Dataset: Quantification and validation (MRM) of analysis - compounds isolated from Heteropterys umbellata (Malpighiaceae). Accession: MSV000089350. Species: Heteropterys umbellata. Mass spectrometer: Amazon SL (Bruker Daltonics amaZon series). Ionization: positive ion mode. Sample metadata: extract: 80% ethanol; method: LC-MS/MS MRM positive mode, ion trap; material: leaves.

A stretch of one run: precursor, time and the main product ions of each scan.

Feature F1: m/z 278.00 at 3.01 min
strong (>30%): 277.94
medium (5-30%): 276.05

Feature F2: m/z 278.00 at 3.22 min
strong (>30%): 275.97 277.93

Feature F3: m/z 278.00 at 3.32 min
strong (>30%): 277.95
weak (<5%): 276.06

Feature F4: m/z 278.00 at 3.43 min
strong (>30%): 277.94
weak (<5%): 276.08 276.31

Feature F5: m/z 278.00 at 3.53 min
strong (>30%): 277.92
weak (<5%): 276.31 278.25

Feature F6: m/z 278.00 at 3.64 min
strong (>30%): 277.95
medium (5-30%): 277.09
weak (<5%): 278.26

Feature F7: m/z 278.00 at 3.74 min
strong (>30%): 277.97
medium (5-30%): 276.99 278.48
weak (<5%): 277.14 278.17

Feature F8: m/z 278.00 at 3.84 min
strong (>30%): 277.97
medium (5-30%): 277.17 278.13 278.46
weak (<5%): 277.31

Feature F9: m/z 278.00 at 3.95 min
strong (>30%): 277.92
medium (5-30%): 278.09
weak (<5%): 276.06

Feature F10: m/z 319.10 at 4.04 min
strong (>30%): 319.04
medium (5-30%): 316.95
weak (<5%): 319.49

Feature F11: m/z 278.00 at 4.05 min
strong (>30%): 277.92
weak (<5%): 276.06

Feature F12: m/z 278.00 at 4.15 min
strong (>30%): 276.09 277.98

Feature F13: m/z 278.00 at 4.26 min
strong (>30%): 276.09 277.96
medium (5-30%): 273.90 278.08

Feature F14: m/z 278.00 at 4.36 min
strong (>30%): 276.17 277.93
medium (5-30%): 273.90 278.30

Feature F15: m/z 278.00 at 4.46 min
strong (>30%): 276.17 277.94
medium (5-30%): 278.30

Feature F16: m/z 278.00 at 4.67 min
strong (>30%): 277.96
medium (5-30%): 273.72 275.24 276.10 276.26 278.15

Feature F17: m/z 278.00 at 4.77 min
strong (>30%): 277.96
medium (5-30%): 275.24 276.06

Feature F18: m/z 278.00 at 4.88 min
strong (>30%): 277.95
medium (5-30%): 273.78 276.25

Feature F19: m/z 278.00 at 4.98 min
strong (>30%): 276.11 277.93
medium (5-30%): 273.78 276.25

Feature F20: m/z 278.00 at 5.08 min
strong (>30%): 276.10 277.94
medium (5-30%): 273.78

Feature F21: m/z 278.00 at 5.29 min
strong (>30%): 277.98
medium (5-30%): 276.92 277.31
weak (<5%): 278.43

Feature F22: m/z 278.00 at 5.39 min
strong (>30%): 277.99
medium (5-30%): 276.97 277.32 278.13
weak (<5%): 278.44

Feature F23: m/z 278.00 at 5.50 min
strong (>30%): 278.00
medium (5-30%): 276.94 278.16

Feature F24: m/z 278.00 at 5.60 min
strong (>30%): 277.98
medium (5-30%): 276.89 277.15 278.19

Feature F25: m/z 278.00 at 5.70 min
strong (>30%): 278.02
medium (5-30%): 276.84 277.14
weak (<5%): 278.26

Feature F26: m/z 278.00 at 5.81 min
strong (>30%): 278.01
medium (5-30%): 276.99 277.27 278.15

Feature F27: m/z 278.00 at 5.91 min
strong (>30%): 277.06 277.27 277.99
medium (5-30%): 278.20 278.41

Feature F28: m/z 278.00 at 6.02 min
strong (>30%): 277.05 277.98
medium (5-30%): 277.26 277.69 278.40

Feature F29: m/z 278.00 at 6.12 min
strong (>30%): 277.08 277.96
medium (5-30%): 278.10
weak (<5%): 278.37

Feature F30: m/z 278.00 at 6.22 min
strong (>30%): 275.03 277.84 278.13
medium (5-30%): 276.14

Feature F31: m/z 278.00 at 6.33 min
strong (>30%): 277.91
medium (5-30%): 275.03 276.14 278.18

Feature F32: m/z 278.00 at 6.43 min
strong (>30%): 277.97
medium (5-30%): 276.12

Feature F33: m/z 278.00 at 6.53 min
strong (>30%): 278.02
medium (5-30%): 276.12 278.22

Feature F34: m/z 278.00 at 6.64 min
strong (>30%): 275.99 277.95 278.19

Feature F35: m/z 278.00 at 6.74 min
strong (>30%): 275.99 277.93
medium (5-30%): 273.77

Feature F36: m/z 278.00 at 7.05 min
strong (>30%): 277.96
medium (5-30%): 276.04

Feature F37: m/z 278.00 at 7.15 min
strong (>30%): 277.97
medium (5-30%): 276.00 278.14

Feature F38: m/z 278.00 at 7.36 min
strong (>30%): 277.09 277.89 278.09
medium (5-30%): 277.29

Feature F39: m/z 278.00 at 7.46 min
strong (>30%): 277.07 277.94
medium (5-30%): 277.28 278.08

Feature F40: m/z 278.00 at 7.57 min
strong (>30%): 276.90 277.95
medium (5-30%): 277.09
weak (<5%): 277.60

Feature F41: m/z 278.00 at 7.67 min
strong (>30%): 276.95 277.92
medium (5-30%): 278.28
weak (<5%): 277.14 277.60

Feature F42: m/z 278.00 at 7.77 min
strong (>30%): 277.92
medium (5-30%): 278.28
weak (<5%): 276.20

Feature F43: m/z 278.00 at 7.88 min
strong (>30%): 277.95
medium (5-30%): 276.20 278.21

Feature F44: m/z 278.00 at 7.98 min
strong (>30%): 276.11 278.03
medium (5-30%): 276.30 278.22

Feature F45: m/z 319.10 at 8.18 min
strong (>30%): 319.08
medium (5-30%): 319.25
weak (<5%): 317.91

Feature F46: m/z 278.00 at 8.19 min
strong (>30%): 277.01 277.98
medium (5-30%): 277.18
weak (<5%): 278.24

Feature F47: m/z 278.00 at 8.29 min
strong (>30%): 277.06 277.98
medium (5-30%): 277.20
weak (<5%): 278.26

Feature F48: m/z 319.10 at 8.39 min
strong (>30%): 319.07
weak (<5%): 316.99

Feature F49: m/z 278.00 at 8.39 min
strong (>30%): 277.02 277.99
weak (<5%): 277.22 278.21

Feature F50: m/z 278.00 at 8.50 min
strong (>30%): 277.00 278.02
weak (<5%): 277.26

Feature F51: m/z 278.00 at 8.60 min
strong (>30%): 277.96
weak (<5%): 275.96

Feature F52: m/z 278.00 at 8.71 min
strong (>30%): 277.93
medium (5-30%): 275.96

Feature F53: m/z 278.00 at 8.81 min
strong (>30%): 278.03
medium (5-30%): 275.46 276.21 278.20

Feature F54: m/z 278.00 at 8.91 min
strong (>30%): 277.98
medium (5-30%): 275.46 278.17
weak (<5%): 276.21

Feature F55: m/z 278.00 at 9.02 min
strong (>30%): 277.03 277.93
medium (5-30%): 278.17
weak (<5%): 278.41

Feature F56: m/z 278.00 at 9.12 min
strong (>30%): 277.01 277.86 278.16

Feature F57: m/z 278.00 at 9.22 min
strong (>30%): 276.98 277.97 278.22
medium (5-30%): 277.46

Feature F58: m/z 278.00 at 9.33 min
strong (>30%): 278.13
medium (5-30%): 276.26 278.27

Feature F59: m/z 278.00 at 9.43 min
strong (>30%): 278.08
medium (5-30%): 276.26 278.31

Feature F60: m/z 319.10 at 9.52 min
strong (>30%): 319.05
medium (5-30%): 317.09
weak (<5%): 317.48

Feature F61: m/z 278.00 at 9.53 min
strong (>30%): 277.97
medium (5-30%): 276.03 276.49 278.11

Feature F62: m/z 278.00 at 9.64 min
strong (>30%): 277.92
medium (5-30%): 276.03 278.16

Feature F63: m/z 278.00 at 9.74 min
strong (>30%): 277.05 277.93

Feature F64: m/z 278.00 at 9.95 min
strong (>30%): 276.06 277.96 278.14

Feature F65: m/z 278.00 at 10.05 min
strong (>30%): 277.01 277.93
weak (<5%): 277.45

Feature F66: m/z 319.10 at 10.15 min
strong (>30%): 319.06
medium (5-30%): 317.08
weak (<5%): 317.26

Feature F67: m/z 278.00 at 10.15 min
strong (>30%): 278.00
weak (<5%): 275.91 278.26

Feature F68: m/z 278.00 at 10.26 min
strong (>30%): 278.01
weak (<5%): 275.91 278.29

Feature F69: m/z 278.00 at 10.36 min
strong (>30%): 277.09 277.99

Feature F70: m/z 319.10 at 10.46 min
strong (>30%): 319.05
medium (5-30%): 317.06

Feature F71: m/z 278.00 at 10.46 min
strong (>30%): 277.07 277.99

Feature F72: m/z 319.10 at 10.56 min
strong (>30%): 319.03
medium (5-30%): 317.06

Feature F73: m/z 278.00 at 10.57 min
strong (>30%): 278.03
medium (5-30%): 278.35
weak (<5%): 276.03

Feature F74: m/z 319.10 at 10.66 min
strong (>30%): 319.02

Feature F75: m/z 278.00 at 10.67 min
strong (>30%): 278.00
medium (5-30%): 278.34
weak (<5%): 276.03

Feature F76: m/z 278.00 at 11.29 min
strong (>30%): 277.09 277.93
medium (5-30%): 278.13

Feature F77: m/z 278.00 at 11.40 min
strong (>30%): 277.98
medium (5-30%): 276.06 278.40

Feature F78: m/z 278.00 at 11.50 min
strong (>30%): 277.99
medium (5-30%): 276.06

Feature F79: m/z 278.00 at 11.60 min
strong (>30%): 277.99
medium (5-30%): 276.06

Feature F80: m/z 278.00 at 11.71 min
strong (>30%): 276.06 277.99

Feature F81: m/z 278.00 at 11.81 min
strong (>30%): 276.02 278.00

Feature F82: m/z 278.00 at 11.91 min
strong (>30%): 276.02 278.04

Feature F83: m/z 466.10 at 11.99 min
strong (>30%): 464.09 466.11

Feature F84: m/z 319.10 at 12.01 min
strong (>30%): 319.07
medium (5-30%): 317.06

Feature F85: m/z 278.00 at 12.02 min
strong (>30%): 278.06
medium (5-30%): 276.01

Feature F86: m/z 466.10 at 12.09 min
strong (>30%): 464.62 466.11
medium (5-30%): 464.81
weak (<5%): 465.07

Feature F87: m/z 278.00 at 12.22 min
strong (>30%): 276.14 277.93
medium (5-30%): 275.86 278.15

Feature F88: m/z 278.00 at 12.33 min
strong (>30%): 276.16 277.95
medium (5-30%): 275.86

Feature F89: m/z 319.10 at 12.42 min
strong (>30%): 317.13 318.99
weak (<5%): 319.25

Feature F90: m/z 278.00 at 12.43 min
strong (>30%): 276.02 277.93
medium (5-30%): 276.18 276.44
weak (<5%): 278.16

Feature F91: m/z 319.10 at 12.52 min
strong (>30%): 317.13 318.99
medium (5-30%): 319.21
